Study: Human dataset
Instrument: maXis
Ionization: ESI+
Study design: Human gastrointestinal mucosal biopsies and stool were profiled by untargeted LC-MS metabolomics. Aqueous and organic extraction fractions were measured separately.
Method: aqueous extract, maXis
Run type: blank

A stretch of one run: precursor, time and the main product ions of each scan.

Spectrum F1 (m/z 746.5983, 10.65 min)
++++ (above 50% of base peak): [605.5698]
+++ (20-50%): [184.0777 603.5625 606.5787]
++ (5-20%): [109.1047 120.0909 122.1072 123.1205 125.1510 135.1246 149.1415 155.0156 165.0962 177.1176 185.0766 204.1053 204.1252 247.2164 265.2639 305.2525 308.3102 310.3316 339.3058 340.3036 341.3150 363.0418 455.2391 515.0624 535.3931 589.4195 600.2548 603.8006 604.5658 604.6199 607.5762 608.5942]

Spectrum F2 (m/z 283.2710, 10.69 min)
++++ (above 50% of base peak): [95.0887 107.0855 109.1044 133.1020 145.1055 149.1390 155.0914 157.1055 159.0810 161.0978 172.0924 175.1157 185.1381 192.8846 210.8890 220.8787]
+++ (20-50%): [59.9596 62.0868 108.0918 121.1061 123.1297 129.0878 135.0819 137.1028 139.1154 163.1522 171.0816 186.1037 187.1209 190.1472 197.2057 199.1606 201.1346 238.8880 253.1685 268.1977]

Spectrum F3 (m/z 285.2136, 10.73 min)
++++ (above 50% of base peak): [285.2122]
+++ (20-50%): [283.2012]
++ (5-20%): [91.0508 107.0834 109.0987 119.0851 121.0951 131.0862 135.1167 145.0967 149.1295 151.1074 154.1240 157.0966 159.0797 159.1108 161.0915 169.0988 171.0724 173.0868 173.1294 175.1027 177.1235 183.1133 187.1086 189.1534 199.1429 201.1186 201.1570 203.1404 209.1167 227.1674 230.8888 241.1480 243.1768 270.2218]

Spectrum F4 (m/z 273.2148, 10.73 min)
++++ (above 50% of base peak): [273.2143]
+++ (20-50%): [135.0789 159.1165 188.1058 189.1146 203.1400 271.1985]
++ (5-20%): [105.0673 107.0859 109.1021 111.0810 120.0871 123.9633 131.0865 133.0963 135.1160 140.9945 143.0797 145.0990 163.1073 168.0003 169.0960 171.1035 173.1279 175.1469 181.0971 197.1262 198.1272 200.1425 201.1573 203.1825 210.1259 217.1499 229.1486 231.2144 258.1962]

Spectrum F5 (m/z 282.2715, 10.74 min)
++++ (above 50% of base peak): [119.0810 121.0958 142.0789 149.1261 161.0883 169.0932 177.1226 183.1079 197.1288 199.1033 209.1265 210.8820 211.1413 213.1525 238.8723 239.1765 243.1707]
+++ (20-50%): [95.0875 109.0636 113.9030 117.0686 126.9534 135.1111 139.1112 139.1290 140.1084 151.1501 168.9963 170.9892 185.1333 191.1410 201.1208 202.8633 229.1667 230.8569 241.1496]

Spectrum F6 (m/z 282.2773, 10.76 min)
++++ (above 50% of base peak): [105.0672 109.0997 121.0981 135.1140 147.0795 147.1136 149.0254 150.0308 171.0789 185.0901 185.1356 194.1040 210.8822 215.8849 220.8676 227.1403 267.1711 267.2142]
+++ (20-50%): [134.0993 136.1164 149.1233 150.1281 159.0826 161.0962 163.1106 169.1004 171.1326 175.1088 175.9532 187.1143 199.1431 211.1398 228.1397 238.2593 241.1646 243.8793]

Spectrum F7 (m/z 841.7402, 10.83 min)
++++ (above 50% of base peak): [184.0782]
++ (5-20%): [185.0810 389.3141 578.5396 654.5786 655.5844 656.5873 657.5847 659.6092]
+ (below 5%): [107.0934 147.1208 183.9123 184.1254 189.1655 208.0023 267.2767 292.3118 341.3152 421.2770 633.5744 660.6089]

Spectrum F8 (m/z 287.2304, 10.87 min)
++++ (above 50% of base peak): [287.2287]
+++ (20-50%): [135.0783 159.1133 285.2147]
++ (5-20%): [95.0797 105.0676 107.0866 109.0986 117.0668 119.0838 121.0630 121.0978 125.0907 133.0964 135.1142 137.0937 137.1279 143.0776 145.0979 151.1093 161.1284 165.1249 171.1151 175.1134 175.1451 177.1262 185.1320 187.1446 201.1614 203.1362 205.1582 215.1725 216.1762 227.1774 285.2539 285.2923]

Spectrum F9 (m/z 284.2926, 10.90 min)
++++ (above 50% of base peak): [284.2910]
+++ (20-50%): [93.0848 109.1011 128.0643 133.0990 134.0969 143.0855 145.0982 147.1161 149.1332 157.1017 161.0935 161.1338 163.1110 171.1127 173.1311 178.1404 179.1394 185.1278 188.1170 189.1729 199.1075 201.1256 201.1634 203.1479 213.1602 217.1585 243.1830 245.1828 269.2255]
++ (5-20%): [189.1282 192.9094 215.1743 230.8775 243.8791 282.2197]

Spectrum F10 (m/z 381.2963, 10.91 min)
++++ (above 50% of base peak): [135.1119 214.2491 295.1965 321.3143 338.3365]
+++ (20-50%): [92.9219 95.0861 97.1048 107.0806 114.0902 123.1154 125.0900 131.0007 142.1202 149.0219 149.1239 168.0933 169.0663 189.1210 197.0254 199.0310 205.1143 221.2007 228.1726 235.2069 240.2392 240.2669 241.1458 275.2191 293.1475 303.2352 339.2505 349.2189 362.4317 363.2665 379.1650]

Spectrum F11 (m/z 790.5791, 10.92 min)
++++ (above 50% of base peak): [605.5650]
+++ (20-50%): [606.5690]
++ (5-20%): [109.1047 184.0770 265.2601 267.2739 339.2975 341.3127 352.2918 354.3080 603.5513 604.5415 607.5719]
+ (below 5%): [95.0875 123.1200 135.1213 149.1355 247.2449 340.3018 353.2969]

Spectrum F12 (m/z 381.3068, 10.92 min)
++++ (above 50% of base peak): [63.9421 97.1080 128.1090 144.0819 149.1372 155.0412 158.1655 163.1477 177.1028 177.1634 191.1886 205.1724 212.2509 214.2573 235.9836 248.2087 250.0661 273.2368 294.2849 321.3238 333.1858 334.3770 336.1568 337.2255 338.3469 339.2361 340.2070 361.2148 363.3267 379.2489 379.3131]
+++ (20-50%): [93.0706 174.9978 177.1316 230.1963 339.3350]

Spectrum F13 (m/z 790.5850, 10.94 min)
++++ (above 50% of base peak): [605.5700]
+++ (20-50%): [606.5734]
++ (5-20%): [109.1042 184.0781 265.2616 339.2993 341.3130 352.2955 603.5542 604.5554 607.5756]
+ (below 5%): [95.0902 97.1051 121.1045 123.1220 135.1194 149.1337 155.0142 247.2503 267.2757 268.2783 353.2927]

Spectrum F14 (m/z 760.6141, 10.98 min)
++++ (above 50% of base peak): [184.0797]
++ (5-20%): [185.0827 239.2434 313.2775 339.3014 340.3105 577.5375 578.5500]
+ (below 5%): [73.9942 104.1141 107.0902 111.1274 125.0086 155.0163 186.0871 265.2604 339.1403 340.3640 367.3366 368.3335 420.3380 469.3894 476.3139 578.6389 617.6057 757.5923 758.6074]

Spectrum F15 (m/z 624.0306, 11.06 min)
++++ (above 50% of base peak): [622.0264]
++ (5-20%): [393.9645 477.9846 540.0015 558.0133]
+ (below 5%): [331.9506 413.9794 415.9716 455.9820 475.9879]

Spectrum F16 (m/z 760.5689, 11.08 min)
++++ (above 50% of base peak): [184.0691]
++ (5-20%): [135.1173 185.0742 267.2641 313.2553 339.2768 366.2895 367.3124 369.3245 396.3472 577.5058 578.5172 760.5664]
+ (below 5%): [85.0108 89.0361 95.0844 97.1035 104.1032 124.0811 125.0906 149.1287 149.9459 181.9092 191.1770 194.1124 221.9967 239.2202 307.2957 309.3014 340.2844 424.2573 472.2620 491.3936 494.3637 579.5189 619.5953]

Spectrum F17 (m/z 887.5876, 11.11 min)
++++ (above 50% of base peak): [283.0249 341.3101 627.5523]
+++ (20-50%): [342.3202 628.5529 629.5616]
++ (5-20%): [109.1035 137.1398 163.1472 175.1493 184.0741 203.0582 203.1357 215.1769 269.2365 276.7767 283.0786 284.0248 287.2446 289.2864 339.2914 343.2657 362.2919 439.2976 603.5441 605.5625 606.5788 607.5692 612.5929 625.5294 627.6335 630.5723 631.5786 884.7472 885.5707 887.5822]

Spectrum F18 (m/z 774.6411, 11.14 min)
++++ (above 50% of base peak): [184.0803 339.3028 633.6105]
+++ (20-50%): [185.0813 338.3229 591.5649 634.6174]
++ (5-20%): [97.1059 107.0955 109.1056 116.0765 126.0678 137.1644 151.0506 151.1166 155.0129 164.0165 165.1707 175.1590 186.9611 195.0083 215.0588 232.0956 251.8060 265.2599 274.1089 309.3111 330.2632 340.3028 447.2583 520.4631 592.5648 593.5886 601.5540 631.5897 635.6214]

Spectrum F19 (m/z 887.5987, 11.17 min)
++++ (above 50% of base peak): [283.0313 627.5636]
+++ (20-50%): [184.0834 341.3159 628.5634 629.5762]
++ (5-20%): [95.0914 104.1210 105.0724 111.1210 121.1050 125.9046 137.1419 165.2096 216.1937 265.2636 267.2804 269.2376 271.2583 284.0379 301.0439 339.3026 340.3055 342.3176 361.2908 468.7644 604.5659 605.5711 606.5738 622.5724 625.5330 626.5482 629.7051 631.5809 885.5754 887.5969]

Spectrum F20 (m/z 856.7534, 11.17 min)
++++ (above 50% of base peak): [184.0808]
+++ (20-50%): [185.0844]
++ (5-20%): [283.0356 292.3170 577.5521 605.5803 660.6742 856.7472]
+ (below 5%): [97.0998 104.1119 109.0708 122.1128 129.0804 135.1207 146.9834 149.1385 151.1577 155.0759 157.1149 185.1196 252.2790 280.3082 308.3566 411.1367 453.2211 579.5745 604.5616 606.5951 633.7470 659.6765 673.6417 673.7001 678.7007 683.6219 699.3712 720.4285]

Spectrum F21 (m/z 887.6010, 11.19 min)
++++ (above 50% of base peak): [283.0301 341.3174 627.5569]
+++ (20-50%): [184.0811 203.1893 342.3219 605.5776 628.5633 629.5757]
++ (5-20%): [109.1031 121.1071 145.1089 149.1430 175.1529 185.0880 201.2056 204.1978 265.2656 267.2778 269.2419 271.2563 284.0310 287.2457 339.2989 362.2802 475.1994 582.5168 603.5742 604.5646 606.5751 626.5411 626.5760 630.5737 702.6273 885.5661 887.5991]

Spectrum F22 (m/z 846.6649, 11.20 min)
++++ (above 50% of base peak): [184.0799 661.6395]
+++ (20-50%): [185.0833 605.5738 659.6285 660.6218 662.6517]
++ (5-20%): [96.0959 97.1015 123.1206 135.1221 150.9033 164.0157 237.2283 247.2530 281.0102 282.2795 283.0245 285.0432 297.9720 339.3130 350.1646 352.3020 359.0923 364.0779 387.3042 395.3488 397.3889 398.3790 478.4576 564.2208 589.8079 657.6025 663.6401 666.6920 772.4575]

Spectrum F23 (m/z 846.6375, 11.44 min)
++++ (above 50% of base peak): [184.0761 659.6102 661.6228 662.6235]
+++ (20-50%): [265.2552 605.5630 660.6115 663.6320]
++ (5-20%): [93.0711 97.0685 106.0506 109.1070 123.1200 135.1192 138.0590 145.0517 163.1586 179.1819 225.2224 264.2779 266.2549 282.2929 282.9512 315.1698 321.3296 322.3492 339.2911 352.2886 424.3811 455.8396 478.7493 479.3671 527.8099 537.7985 558.9445 607.6081]

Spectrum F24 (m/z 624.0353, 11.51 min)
++++ (above 50% of base peak): [622.0282]
++ (5-20%): [393.9724 415.9760 477.9913 540.0052 558.0178]
+ (below 5%): [413.9773 455.9923 475.9928 624.0325]

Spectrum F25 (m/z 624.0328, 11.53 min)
++++ (above 50% of base peak): [622.0289]
++ (5-20%): [393.9696 477.9893 540.0070 558.0144]
+ (below 5%): [269.9367 331.9510 351.9550 413.9766 415.9709 455.9863 475.9900 541.0092]

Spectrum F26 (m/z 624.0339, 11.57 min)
++++ (above 50% of base peak): [622.0278]
++ (5-20%): [393.9707 477.9882 540.0061 558.0190]
+ (below 5%): [290.9252 455.9882 475.9877]

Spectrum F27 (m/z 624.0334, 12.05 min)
++++ (above 50% of base peak): [622.0292]
++ (5-20%): [477.9899 540.0045]
+ (below 5%): [415.9695 455.9873 475.9937 558.0164]

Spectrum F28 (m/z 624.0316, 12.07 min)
++++ (above 50% of base peak): [622.0298]
++ (5-20%): [477.9889 540.0055 558.0143]
+ (below 5%): [393.9669 455.9885 475.9936 624.0309]

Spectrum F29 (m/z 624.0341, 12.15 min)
++++ (above 50% of base peak): [622.0297]
++ (5-20%): [477.9884 540.0057]
+ (below 5%): [331.9537 393.9711 415.9682 455.9864 475.9935 558.0161]

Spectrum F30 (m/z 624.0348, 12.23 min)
++++ (above 50% of base peak): [622.0298]
++ (5-20%): [477.9883 540.0057 558.0151]
+ (below 5%): [393.9696 415.9728 455.9870 624.0320]
